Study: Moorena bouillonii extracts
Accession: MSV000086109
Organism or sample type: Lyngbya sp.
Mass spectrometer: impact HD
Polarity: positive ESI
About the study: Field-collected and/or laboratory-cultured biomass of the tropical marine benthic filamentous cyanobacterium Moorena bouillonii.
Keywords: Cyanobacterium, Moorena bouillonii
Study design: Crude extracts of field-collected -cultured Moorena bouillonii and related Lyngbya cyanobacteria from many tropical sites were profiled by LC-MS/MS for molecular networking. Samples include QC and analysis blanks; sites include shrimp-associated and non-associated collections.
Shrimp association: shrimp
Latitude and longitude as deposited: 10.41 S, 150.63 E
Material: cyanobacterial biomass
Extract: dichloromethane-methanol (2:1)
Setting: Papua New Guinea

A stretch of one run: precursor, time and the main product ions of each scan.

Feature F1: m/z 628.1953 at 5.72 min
223.0480,49.0
225.0278,24.3
281.0393,14.5
284.9986,37.8
299.0514,47.9
355.0620,100.0
356.0629,35.9
357.0601,18.8
359.0206,25.2
371.0938,20.1

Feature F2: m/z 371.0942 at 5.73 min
73.0140,29.0
266.9869,47.5
268.9678,33.2
281.0390,17.9
284.9986,100.0
285.9981,26.4
286.9981,15.2
299.0508,42.2
300.0511,12.1
303.0091,12.5

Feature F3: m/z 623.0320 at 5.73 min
355.0619,18.7
393.9649,17.0
415.9662,10.7
455.9836,15.2
475.9899,16.5
477.9855,29.6
540.0041,80.3
541.0070,9.9
558.0152,26.6
623.0316,100.0

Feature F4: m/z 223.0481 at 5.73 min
151.0023,5.3
169.0139,10.6
190.9827,64.8
191.9822,9.0
192.9802,8.0
207.0153,83.2
208.0172,14.1
208.9950,100.0
209.9951,18.5
210.9933,9.4

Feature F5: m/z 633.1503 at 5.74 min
223.0477,7.5
225.0434,4.6
284.9984,4.7
286.9970,5.0
299.0524,6.1
301.0483,6.2
355.0623,8.4
356.0625,7.3
357.0601,15.7
633.1499,100.0

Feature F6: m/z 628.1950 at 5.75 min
223.0481,52.1
225.0282,24.2
281.0394,15.4
284.9984,39.3
299.0514,48.9
355.0622,100.0
356.0629,35.7
357.0606,20.2
359.0209,24.0
371.0939,19.6

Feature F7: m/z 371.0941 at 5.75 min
73.0139,21.3
266.9859,39.5
267.9862,11.5
268.9672,28.2
281.0398,11.1
283.0190,11.8
284.9984,100.0
286.0003,18.1
299.0512,32.7
300.0519,10.8

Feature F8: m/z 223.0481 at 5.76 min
169.0140,6.7
190.9829,53.6
191.9828,7.1
192.9795,4.8
196.9571,5.6
207.0154,72.9
208.0160,7.1
208.9952,100.0
209.9960,12.5
210.9913,6.4

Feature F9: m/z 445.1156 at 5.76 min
73.0137,27.1
147.0420,33.0
149.0233,59.8
167.0344,59.9
225.0280,59.7
341.0102,43.1
342.9926,31.9
359.0204,100.0
360.0206,32.2
361.0159,22.8

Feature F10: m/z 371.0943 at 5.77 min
73.0136,26.2
149.0220,12.6
266.9854,43.6
268.9688,38.9
281.0412,17.0
283.0190,19.2
284.9981,100.0
285.9990,23.0
286.9962,14.7
299.0519,31.1

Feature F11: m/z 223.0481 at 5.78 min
73.0129,6.8
151.0019,5.5
169.0138,9.9
190.9832,77.3
191.9838,6.8
207.0152,74.5
208.0135,11.8
208.9958,100.0
209.9959,21.9
210.9924,10.4

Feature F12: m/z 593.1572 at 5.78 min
221.0678,22.3
239.0819,38.8
266.9870,24.5
281.0399,18.9
284.9988,89.8
285.9980,27.5
299.0515,57.8
355.0604,100.0
356.0649,30.9
418.9910,27.4

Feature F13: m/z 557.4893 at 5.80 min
223.0465,17.5
224.0476,11.1
225.0263,19.3
279.1816,100.0
280.1869,15.3
285.0006,10.1
299.0539,20.8
355.0603,19.8
356.0600,18.1
357.0583,10.7

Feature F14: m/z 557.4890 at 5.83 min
223.0479,16.0
224.0492,5.5
225.0283,13.4
279.1809,100.0
280.1845,15.5
281.0378,6.5
285.0005,8.1
299.0503,9.7
355.0625,12.1
557.4865,9.4

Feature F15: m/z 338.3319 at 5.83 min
88.0428,8.5
97.0357,10.3
134.0722,76.7
135.0751,11.5
256.2493,100.0
257.2530,14.0
266.1782,17.2
267.1845,35.1
282.2068,6.7
338.3324,24.8

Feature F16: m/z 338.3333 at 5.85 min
97.0723,4.8
134.0722,100.0
135.0754,10.2
135.0938,7.5
137.1087,4.4
256.2485,25.6
266.1767,14.9
267.1842,23.0
296.3175,4.5
338.3310,16.3

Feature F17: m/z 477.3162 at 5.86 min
125.0344,12.6
135.0182,10.0
153.0326,34.2
154.0351,6.6
171.0446,34.3
305.1687,10.5
365.1856,12.1
417.2897,11.3
475.3629,7.3
477.3167,100.0

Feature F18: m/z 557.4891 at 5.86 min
223.0470,13.1
224.0486,6.3
225.0263,15.2
279.1810,100.0
280.1849,18.4
284.9970,9.1
299.0530,18.3
355.0625,14.1
356.0632,10.3
557.4912,19.5

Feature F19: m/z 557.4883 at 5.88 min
223.0479,22.9
225.0291,14.7
279.1815,100.0
280.1851,17.8
285.0011,10.5
299.0526,23.8
355.0629,16.9
356.0615,9.8
554.3843,13.0
557.4836,10.3

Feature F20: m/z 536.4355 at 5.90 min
105.0420,35.1
157.0788,38.4
171.0987,43.4
175.1284,38.2
187.1286,42.8
223.0461,52.6
284.9962,44.1
299.0515,48.4
355.0636,100.0
356.0638,35.3

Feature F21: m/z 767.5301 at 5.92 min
313.2621,1.9
497.3064,5.1
498.3071,1.8
511.2834,8.5
512.2917,3.7
513.3014,0.9
764.5078,0.8
764.5499,0.7
765.5146,3.7
767.5299,100.0

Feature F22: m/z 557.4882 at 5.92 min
223.0479,23.1
225.0278,13.7
279.1817,100.0
280.1853,19.3
285.0001,14.8
299.0515,15.8
355.0612,12.4
356.0629,7.9
554.3860,10.0
557.4841,12.1

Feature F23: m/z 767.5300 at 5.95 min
123.0901,1.3
293.1964,0.9
309.2327,1.4
313.2591,1.2
497.3062,6.5
498.3076,2.4
511.2860,14.5
512.2887,2.7
765.5147,8.7
767.5313,100.0

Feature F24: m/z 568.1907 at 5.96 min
223.0477,30.7
225.0279,28.4
237.0649,100.0
238.0655,22.0
281.0390,24.3
284.9981,26.8
299.0506,81.0
300.0512,23.1
313.2645,19.0
355.0614,52.1

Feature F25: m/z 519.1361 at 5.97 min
147.0436,11.6
149.0224,33.3
167.0348,31.5
225.0269,12.4
281.0392,33.6
299.0505,100.0
300.0511,26.2
301.0486,14.7
344.9673,24.4
415.0313,9.5

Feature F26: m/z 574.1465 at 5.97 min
73.0135,3.8
237.0644,7.3
238.0639,8.7
239.0616,6.7
240.0609,4.0
299.0521,6.2
300.0512,7.1
301.0490,8.6
357.0613,5.7
574.1458,100.0

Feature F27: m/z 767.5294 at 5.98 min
313.2611,1.8
413.2626,1.5
497.3065,7.3
498.3069,2.7
509.2725,2.8
510.2680,1.9
511.2853,12.9
512.2899,3.8
765.5158,34.3
767.5304,100.0

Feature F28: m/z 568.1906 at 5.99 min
223.0477,33.2
225.0279,24.9
237.0645,100.0
238.0654,22.3
281.0397,28.6
284.9979,28.6
299.0509,74.9
300.0516,20.8
355.0614,54.5
356.0627,17.2

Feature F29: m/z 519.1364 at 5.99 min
147.0428,11.9
149.0224,32.3
167.0344,26.0
225.0279,11.0
281.0386,30.4
283.0190,10.0
299.0506,100.0
300.0506,25.2
301.0482,13.8
344.9673,22.1

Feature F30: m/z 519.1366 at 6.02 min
147.0428,14.1
149.0223,33.4
167.0344,39.4
281.0390,34.0
283.0209,10.2
299.0508,100.0
300.0517,29.9
301.0491,14.5
344.9680,23.7
359.0206,10.6

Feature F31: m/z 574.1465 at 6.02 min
237.0640,7.7
238.0663,7.9
239.0627,9.7
299.0518,4.7
300.0499,4.9
301.0491,10.8
302.0513,5.7
357.0613,5.2
358.0605,5.7
574.1467,100.0

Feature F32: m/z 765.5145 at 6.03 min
251.1866,1.0
291.1822,3.0
313.2666,1.6
497.3066,6.6
498.3085,2.9
509.2723,9.1
510.2690,3.0
511.2863,3.0
603.4584,1.2
765.5149,100.0

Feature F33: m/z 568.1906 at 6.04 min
223.0482,34.3
225.0279,24.2
237.0648,100.0
238.0652,21.4
281.0393,27.1
284.9987,33.0
299.0512,81.9
300.0525,24.9
355.0616,56.6
356.0630,19.4

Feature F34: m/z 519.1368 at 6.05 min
147.0427,15.3
149.0224,34.3
167.0347,30.3
225.0272,11.2
281.0394,35.4
299.0507,100.0
300.0508,24.5
301.0478,13.7
326.9565,12.4
344.9669,27.4

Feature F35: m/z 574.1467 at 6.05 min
225.0454,6.8
237.0651,9.3
238.0649,7.8
239.0630,11.8
300.0528,6.9
301.0489,12.8
302.0497,9.6
357.0606,7.4
358.0606,9.3
574.1462,100.0

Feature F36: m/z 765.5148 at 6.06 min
251.1856,1.0
291.1829,3.2
313.2653,1.1
497.3067,7.9
498.3085,2.6
509.2729,10.4
510.2739,2.1
511.2881,0.9
603.4570,0.6
765.5150,100.0

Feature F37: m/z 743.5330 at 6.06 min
109.0745,11.3
223.1898,11.7
251.1870,65.6
313.2639,85.6
314.2688,16.2
325.2279,58.2
326.2324,15.0
563.4658,100.0
564.4689,45.3
565.4720,10.3

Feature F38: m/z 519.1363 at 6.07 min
147.0423,11.8
149.0229,34.6
167.0350,31.4
225.0280,14.3
281.0399,34.6
283.0219,11.1
299.0513,100.0
300.0511,26.4
301.0494,11.4
344.9682,24.3

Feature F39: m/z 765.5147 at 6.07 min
243.0703,0.9
251.1862,0.8
291.1818,2.7
313.2617,1.2
497.3058,7.8
498.3117,2.3
509.2696,10.1
510.2743,2.7
511.2753,0.7
765.5149,100.0

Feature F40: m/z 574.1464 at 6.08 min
225.0434,10.1
237.0637,15.1
238.0681,10.2
239.0634,16.9
300.0531,12.1
301.0464,15.1
302.0486,8.9
357.0666,8.1
572.3942,11.1
574.1444,100.0

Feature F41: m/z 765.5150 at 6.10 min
251.1898,0.8
291.1823,4.1
292.1848,0.8
314.2745,0.9
497.3065,7.5
498.3084,1.7
509.2706,10.8
510.2733,3.0
762.7385,0.7
765.5152,100.0

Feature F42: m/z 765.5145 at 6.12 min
291.1837,3.9
292.1826,1.2
313.2658,1.7
314.2647,0.9
497.3049,7.0
498.3063,2.5
509.2690,11.6
510.2704,2.5
762.7456,1.5
765.5139,100.0

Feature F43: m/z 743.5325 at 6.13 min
223.1902,12.1
251.1868,76.7
252.1894,10.0
313.2636,94.1
314.2675,23.1
325.2279,68.6
326.2303,15.0
392.1435,9.7
563.4653,100.0
564.4698,49.1

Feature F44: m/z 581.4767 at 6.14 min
159.0976,21.2
223.1900,31.3
251.1867,83.1
313.2641,100.0
314.2641,36.3
325.2287,42.5
558.0157,23.8
563.4629,42.7
564.4695,18.8
579.3911,23.5

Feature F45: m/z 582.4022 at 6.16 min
115.0856,1.5
173.1331,3.0
311.2813,1.1
313.2643,3.8
325.2286,1.1
558.0033,2.5
563.4693,1.6
580.4061,1.2
580.5354,1.2
582.4022,100.0

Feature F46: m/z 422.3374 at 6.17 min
198.0733,56.2
199.0783,7.9
310.2057,100.0
311.2101,28.4
312.1881,4.5
422.3365,35.8

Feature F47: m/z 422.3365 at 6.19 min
198.0731,51.7
199.0775,10.2
310.2062,100.0
311.2099,27.9
422.3354,28.0

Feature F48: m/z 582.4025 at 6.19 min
109.0733,1.5
173.1340,2.4
223.1912,1.3
251.1870,1.5
313.2628,3.7
558.0115,1.5
563.4698,1.2
580.3832,1.2
580.5986,1.7
582.4014,100.0

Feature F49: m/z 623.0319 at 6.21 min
331.9442,9.4
393.9643,18.9
413.9715,12.0
415.9674,13.1
455.9832,16.1
475.9905,19.9
477.9862,33.6
540.0046,90.6
558.0150,29.4
623.0319,100.0

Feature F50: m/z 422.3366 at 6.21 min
198.0735,47.4
199.0774,6.9
310.2068,100.0
311.2105,21.9
422.3371,28.2

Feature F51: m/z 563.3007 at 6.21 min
171.0123,2.8
435.2496,4.4
447.2165,2.5
461.2308,2.5
507.2759,1.7
517.2589,2.4
535.2741,9.4
535.2995,9.5
536.2991,3.5
563.3005,100.0

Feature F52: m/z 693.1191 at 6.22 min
121.0754,2.0
223.0478,2.7
299.0531,1.9
311.2828,3.1
346.9661,2.0
360.0207,2.0
418.9882,2.3
420.9885,3.9
491.0521,2.5
693.1176,100.0

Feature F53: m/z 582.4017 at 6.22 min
173.1325,7.3
270.1064,3.7
313.2643,3.2
505.3905,3.6
506.3866,2.8
558.0158,5.0
579.3380,2.5
579.4504,2.7
580.5131,3.2
582.4030,100.0

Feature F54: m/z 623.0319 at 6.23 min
331.9449,11.0
393.9647,18.5
413.9721,12.2
415.9676,12.6
455.9831,16.2
475.9898,19.9
477.9855,34.2
540.0044,87.3
558.0153,28.3
623.0317,100.0

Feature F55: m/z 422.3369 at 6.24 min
198.0736,51.8
199.0763,6.3
310.2063,100.0
311.2086,26.3
422.3373,28.2

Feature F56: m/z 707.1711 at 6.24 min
223.0476,7.8
286.9977,4.3
299.0518,5.4
301.0487,5.9
355.0626,13.1
356.0624,6.3
357.0594,14.3
359.0190,6.2
361.0195,4.2
707.1707,100.0

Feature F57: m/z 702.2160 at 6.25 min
223.0474,36.8
225.0272,19.6
284.9978,33.1
299.0515,47.5
355.0613,100.0
356.0627,30.2
357.0586,21.6
359.0204,44.7
371.0942,27.1
429.0837,22.2

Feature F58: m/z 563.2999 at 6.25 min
171.0107,8.9
435.2504,3.8
447.2108,6.9
461.2263,3.5
535.2701,7.0
535.3008,7.2
536.3090,4.8
560.5187,5.1
561.4635,7.3
563.3014,100.0

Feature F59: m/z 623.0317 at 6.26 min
393.9648,19.4
413.9721,12.0
415.9665,11.9
455.9826,17.1
475.9904,19.6
477.9861,32.9
540.0040,86.3
541.0065,11.1
558.0150,30.0
623.0316,100.0

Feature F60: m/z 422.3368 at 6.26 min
198.0737,53.2
199.0761,6.3
310.2063,100.0
311.2091,23.9
422.3361,31.7
